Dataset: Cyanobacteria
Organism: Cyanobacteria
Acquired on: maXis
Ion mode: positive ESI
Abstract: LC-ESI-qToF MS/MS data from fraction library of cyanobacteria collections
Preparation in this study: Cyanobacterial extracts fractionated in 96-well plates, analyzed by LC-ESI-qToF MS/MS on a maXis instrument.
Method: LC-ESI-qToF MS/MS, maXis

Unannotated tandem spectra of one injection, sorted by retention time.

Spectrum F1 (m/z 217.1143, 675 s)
strong (>30%): 135.053 185.078 215.125

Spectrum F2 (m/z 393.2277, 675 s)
strong (>30%): 113.015 134.093 153.127 158.962 185.051 207.103 226.947 257.078 322.246 323.254 333.302 354.969 377.314 391.100

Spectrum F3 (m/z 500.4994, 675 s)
strong (>30%): 226.949
medium (5-30%): 135.113 149.134 150.132 158.960 190.162 193.193 195.206 206.193 217.097 244.288 247.244 252.864 291.119 294.937 320.865 329.318 343.137 347.323 362.924 427.434 429.926 430.914 445.397 445.436 463.445 468.282 497.567

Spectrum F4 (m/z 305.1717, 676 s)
strong (>30%): 185.879 237.039 247.178 303.227

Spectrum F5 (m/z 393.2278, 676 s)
strong (>30%): 103.977 134.128 149.056 158.998 227.000 267.222 279.214 322.326 327.310 329.033 390.286
medium (5-30%): 390.464

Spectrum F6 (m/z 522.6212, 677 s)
strong (>30%): 519.725 520.728
weak (<5%): 227.062 321.019 520.582 520.834

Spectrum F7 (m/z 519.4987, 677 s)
strong (>30%): 227.058 331.003 517.624
medium (5-30%): 142.088 228.055 229.181 244.059 281.999 283.241 309.297 312.984 343.160 343.378 361.275 416.504 427.501 432.251 473.140 492.730 493.362 499.603 500.609 516.736 517.709

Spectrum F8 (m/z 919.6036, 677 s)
strong (>30%): 159.043 227.058 476.486 477.489 503.482 505.458 505.489 506.507 507.517 533.512 534.522 535.492 535.512 549.513 563.540 564.536 578.564 579.563 591.545 604.562 605.557 609.573 622.581 902.983 905.026 918.022
medium (5-30%): 901.019 901.980

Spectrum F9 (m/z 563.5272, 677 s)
strong (>30%): 159.040 227.061 295.070 363.103 431.121 561.588 561.671 561.748
medium (5-30%): 197.181 220.205 228.061 289.084 293.105 294.118 362.832 412.120 428.435 441.493 447.436 447.659 477.185 494.357 510.811 515.546 529.577 533.069 560.745 561.390

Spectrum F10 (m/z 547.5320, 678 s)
strong (>30%): 121.045 159.044 207.161 227.054 331.338 389.048 464.314 479.653 480.386 481.496 499.123 511.550 529.659 530.722 543.604 544.849 545.633 545.685 545.754 545.848 545.960

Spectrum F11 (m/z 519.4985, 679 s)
strong (>30%): 421.124 431.147 517.615 517.711
medium (5-30%): 133.046 182.985 217.032 237.264 252.990 264.971 289.270 305.308 334.269 350.930 381.099 382.227 395.004 415.680 438.440 440.719 446.922 449.485 453.406 455.506 462.394 483.524 516.788

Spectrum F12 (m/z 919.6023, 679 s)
strong (>30%): 475.440 477.495 478.500 491.482 492.486 518.485 520.534 521.486 535.513 549.509 563.535 564.542 578.567 579.568 591.543 592.544 604.555 605.558 622.575 651.600 652.593 902.989 918.007
medium (5-30%): 506.511 531.489 536.505 537.496 852.940

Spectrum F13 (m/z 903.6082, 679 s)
strong (>30%): 159.039 227.060 606.571
medium (5-30%): 193.231 227.094 293.075 321.023 363.102 431.119 488.466 492.492 515.479 519.482 520.499 521.502 522.488 548.545 555.242 578.709 591.548 607.577 635.186 644.368 661.592 751.843 885.969 901.133 901.987

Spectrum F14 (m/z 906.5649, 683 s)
strong (>30%): 227.061 363.102 608.660 862.915 904.000 905.004
medium (5-30%): 295.081 431.125 492.494 506.469 519.489 520.489 521.502 548.533 567.158 606.575 607.546 610.647 635.176 651.583 834.875 838.965 875.932 878.965 888.935 890.929 902.985 903.308

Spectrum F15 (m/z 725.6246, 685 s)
strong (>30%): 157.062 159.038 183.209 219.034 227.060 288.316 363.099 389.040 431.428 489.584 495.796 549.739 591.784 592.758 593.092 594.781 596.739 685.768 687.797 699.789 715.214 722.870
medium (5-30%): 347.344 402.130 429.367 474.046 558.380 721.692

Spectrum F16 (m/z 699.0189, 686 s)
strong (>30%): 227.060 431.121
medium (5-30%): 159.040 173.165 184.989 191.244 205.203 226.060 239.120 363.099 393.123 435.103 457.548 492.787 499.136 522.827 545.709 566.486 567.158 591.806 592.782 621.223 628.408 635.123 653.440 654.596 669.785 696.975

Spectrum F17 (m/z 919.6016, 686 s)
strong (>30%): 477.494 491.479 506.509 518.479 535.521 536.497 563.535 564.537 578.566 579.570 591.541 604.555 622.574 651.588 902.983
medium (5-30%): 448.440 452.431 478.496 503.487 504.493 507.513 519.482 519.521 520.524 534.519 580.576 592.548 901.981

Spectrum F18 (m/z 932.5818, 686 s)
strong (>30%): 227.060 295.080 431.117 661.130 853.922 914.968
medium (5-30%): 122.149 199.204 278.261 284.223 354.245 363.101 383.114 421.075 504.505 518.661 521.644 579.514 604.560 615.633 732.792 737.825 870.967 888.957 905.009 913.973 914.852 916.989

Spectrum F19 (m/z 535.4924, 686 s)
strong (>30%): 266.129 295.099 397.429 453.994 494.818 532.604 532.698 532.819 533.709
medium (5-30%): 129.017 227.059 259.911 266.078 300.265 330.400 334.960 391.207 402.130 408.969 429.474 432.077 432.135 451.998 453.020 483.761 533.117 533.628 533.804

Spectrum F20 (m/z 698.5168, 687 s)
strong (>30%): 227.061 363.106 431.120 499.145 567.157
medium (5-30%): 159.044 167.161 209.194 228.061 265.136 305.047 329.405 422.436 429.136 489.011 494.791 553.638 562.763 563.774 568.155 591.778 634.030 634.852 662.376 666.240 695.899 696.350 696.844

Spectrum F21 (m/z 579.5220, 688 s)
strong (>30%): 95.129 207.201 227.058 243.042 244.060 244.245 287.130 307.053 373.423 379.092 440.339 441.421 447.342 448.113 462.680 492.796 500.457 507.500 515.578 536.834 537.829 540.606 547.528 558.869 562.895 576.656 577.182 577.788

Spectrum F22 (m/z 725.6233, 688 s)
strong (>30%): 75.958 142.159 157.114 191.238 200.209 227.060 271.111 321.015 363.105 387.346 421.091 423.083 525.087 532.691 580.237 591.785 592.788 656.910 661.111 661.792 681.863 685.766 686.761 706.467 710.000 722.574 722.775 723.837

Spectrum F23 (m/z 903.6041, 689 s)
strong (>30%): 227.061 901.978
medium (5-30%): 159.047 295.072 325.209 325.755 353.227 363.097 424.316 431.114 476.458 477.456 499.155 519.492 520.494 531.494 606.564 607.575 608.552 635.188 673.592 703.187 704.220 771.227 823.900 826.131 883.964 900.130

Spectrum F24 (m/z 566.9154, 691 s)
strong (>30%): 227.061 363.102 431.121 563.774 564.775
medium (5-30%): 130.052 159.039 217.181 228.066 295.078 296.087 320.302 349.346 364.099 428.344 432.134 497.515 502.708 510.811 519.704 522.812 523.822 529.571 530.020 532.613 535.097 550.695 564.908

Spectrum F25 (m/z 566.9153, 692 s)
strong (>30%): 227.059 295.079 363.101 431.123 563.772 564.776
medium (5-30%): 62.933 130.047 159.040 226.998 264.255 266.090 352.965 362.938 363.055 364.096 365.118 432.125 497.520 497.559 499.141 499.562 507.805 522.809 523.825 533.620 564.876 565.140

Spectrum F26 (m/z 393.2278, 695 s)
strong (>30%): 121.042 159.044 168.120 202.095 227.064 246.988 391.460

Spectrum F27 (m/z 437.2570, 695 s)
strong (>30%): 184.976 186.984 275.303 278.739 305.030 305.277 371.348 389.045 435.315
medium (5-30%): 159.038 372.340 389.473 434.491

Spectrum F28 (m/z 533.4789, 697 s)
strong (>30%): 227.060 530.782 531.727 531.784
medium (5-30%): 133.053 159.039 217.202 228.074 278.299 295.075 358.986 431.120 434.866 445.311 453.998 490.580 513.568 525.064 530.575 531.021 531.059 531.614 531.663

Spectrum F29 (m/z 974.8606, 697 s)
strong (>30%): 227.060 703.200
medium (5-30%): 201.045 214.214 335.135 357.399 363.104 431.114 464.691 466.754 469.553 470.550 494.811 495.801 567.180 568.165 638.494 639.571 647.677 693.620 735.706 771.278 832.948 839.242 840.303 907.283 972.172 973.071

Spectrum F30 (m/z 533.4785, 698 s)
strong (>30%): 227.060 530.784 531.731 531.787
medium (5-30%): 363.101 431.121 454.005 530.561 531.614 531.655 531.676
weak (<5%): 148.939 159.042 199.157 319.135 367.286 371.929 398.418 402.131 417.427 440.419 465.125 514.720 527.403 531.514

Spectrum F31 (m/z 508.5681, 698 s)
strong (>30%): 109.142 159.039 227.064 239.263 259.199 273.184 301.325 301.750 371.344 418.046 437.453 438.457 473.682 478.773 505.582 506.805 508.566
medium (5-30%): 95.129 121.156 151.185 269.089 285.268 308.108 476.698 495.735 504.608 505.651 505.685

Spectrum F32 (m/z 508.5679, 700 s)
strong (>30%): 130.046 163.188 172.023 227.059 230.235 256.256 301.049 302.114 360.244 371.336 372.341 376.128 412.461 437.453 438.457 439.358 439.447 439.990 449.665 473.695 474.704 475.118 475.657 491.709 505.663 506.560 506.690 506.812

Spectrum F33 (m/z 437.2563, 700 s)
strong (>30%): 130.048 149.092 184.970 253.001 253.235 271.119 279.103 321.021 344.753 371.340 372.341 389.039 403.462 434.437
medium (5-30%): 435.503

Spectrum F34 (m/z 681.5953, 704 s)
strong (>30%): 90.999 120.117 122.119 148.109 158.998 226.999 242.990 271.213 301.269 311.368 316.259 325.138 378.993 381.442 399.407 410.248 431.012 443.073 458.809 494.704 505.447 549.433 555.065 583.377 678.669 679.030 679.592 679.912

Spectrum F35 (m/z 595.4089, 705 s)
strong (>30%): 201.002 227.005 461.362 511.457 525.410 592.641
medium (5-30%): 159.008 171.097 198.020 274.963 327.980 363.011 371.919 456.450 456.963 457.433 459.325 463.528 470.445 494.675 509.398 510.611 526.410 530.639 586.477 592.512 593.505 593.635

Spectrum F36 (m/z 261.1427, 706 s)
strong (>30%): 112.046 135.122 219.096 254.040 259.075 259.112 259.164 259.217 259.320

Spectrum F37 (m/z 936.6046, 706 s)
strong (>30%): 226.947 503.243 504.249 607.254 693.289 694.295
medium (5-30%): 244.146 362.929 430.915 476.254 477.258 493.207 494.565 505.248 520.250 521.237 522.590 534.231 547.233 566.431 605.260 606.275 651.259 695.287 918.558 919.561 933.579 934.554

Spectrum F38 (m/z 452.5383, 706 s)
strong (>30%): 194.049 209.191 226.948 228.269 243.291 253.099 261.025 298.071 329.116 352.806 371.160 385.185 418.111 449.317 450.508

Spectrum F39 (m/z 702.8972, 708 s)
strong (>30%): 227.007 431.017
medium (5-30%): 139.064 157.089 159.003 266.043 277.246 363.013 365.021 402.040 421.000 429.955 431.070 499.025 567.031 568.037 568.082 635.024 639.576 659.434 663.619 669.648 677.271 699.159 699.666 700.570 700.925 701.152

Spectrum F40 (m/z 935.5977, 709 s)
strong (>30%): 503.489 504.496 693.631 694.631
medium (5-30%): 227.063 477.490 480.478 494.803 505.498 520.501 521.496 521.739 548.521 563.541 589.540 606.582 607.556 608.550 625.574 690.599 695.641 703.205 771.230 817.925 831.960 903.972 933.027 934.042

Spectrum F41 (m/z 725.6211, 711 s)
strong (>30%): 149.124 183.022 224.987 227.004 266.023 320.936 333.217 363.014 448.297 471.038 479.369 499.012 592.951 614.612 657.513 685.594 686.485 686.609 690.512 704.897 708.050 717.525 721.653 721.725 722.649 723.599 723.765 725.625

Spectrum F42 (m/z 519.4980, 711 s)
strong (>30%): 330.929 485.897 517.497 517.584 517.893
medium (5-30%): 143.004 195.934 222.130 230.975 243.003 244.003 347.212 380.297 383.101 386.952 394.233 432.024 441.405 453.322 458.725 470.942 495.514 503.102 516.497 516.929

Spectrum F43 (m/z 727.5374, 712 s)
strong (>30%): 725.591
medium (5-30%): 173.152 175.000 252.880 265.958 285.228 297.992 312.991 376.731 430.381 462.868 523.266 587.989 589.187 592.816 596.995 664.049 684.837 685.444 686.449 687.465 695.939 698.483 713.831 723.580 724.579 725.427 725.524

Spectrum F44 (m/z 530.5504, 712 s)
strong (>30%): 158.959 226.947 395.228
medium (5-30%): 211.990 247.212 265.963 270.253 280.291 325.051 340.683 381.301 453.271 461.289 463.193 464.492 485.401 499.495 500.304 521.860 526.270 527.266 528.559

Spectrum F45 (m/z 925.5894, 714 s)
strong (>30%): 150.098 218.919 226.952 235.168 294.934 326.399 362.929 418.063 430.910 495.576 535.467 536.462 542.224 549.217 597.234 631.306 679.307 787.847 789.357 859.518 893.512 906.581 907.532 908.551 909.571 922.039 922.586 922.843

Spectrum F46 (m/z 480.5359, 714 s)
strong (>30%): 105.075 184.886 212.161 226.951 227.161 227.191 229.233 245.844 256.263 273.858 300.834 314.059 327.339 367.135 413.263 427.446 437.983 438.787 441.292 444.190 447.106 477.224 478.030 478.497 478.536 478.781
medium (5-30%): 477.443

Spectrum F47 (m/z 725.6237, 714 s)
strong (>30%): 158.959 190.124 195.079 215.163 252.868 272.049 436.509 455.316 473.262 535.477 592.806 606.487 642.936 659.411 685.422 686.439 723.344 723.501 723.570
medium (5-30%): 217.094 362.930 417.189 524.829 557.240 650.843 657.357 660.777 721.499

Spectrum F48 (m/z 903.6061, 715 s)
strong (>30%): 825.729 826.729 853.730 885.764 886.771 887.777
medium (5-30%): 227.003 459.334 473.337 503.369 504.370 513.346 515.367 531.370 535.594 547.397 548.405 559.372 575.404 591.399 661.460 809.733 827.730 835.712 854.730 867.758 888.787 901.772

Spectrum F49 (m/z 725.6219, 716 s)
strong (>30%): 217.155 227.002 535.594 685.610 686.596
medium (5-30%): 106.978 184.141 212.169 253.940 310.365 397.353 402.229 456.954 481.528 499.042 592.509 641.588 644.395 656.982 691.746 712.994 718.549 719.258 721.646 722.123 722.738 723.830 725.615

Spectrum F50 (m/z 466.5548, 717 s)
strong (>30%): 133.069 171.149 257.216 266.094 347.340 381.336 399.385 404.165 450.498 463.465 463.522 463.987 464.527 464.733

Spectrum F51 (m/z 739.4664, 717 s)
strong (>30%): 227.062 535.724
medium (5-30%): 129.015 130.050 131.147 159.037 235.251 247.949 253.313 287.252 337.293 419.443 421.079 434.116 447.103 494.814 522.832 536.010 536.727 569.599 582.365 605.197 636.725 706.748 735.858 736.745 736.849 737.867
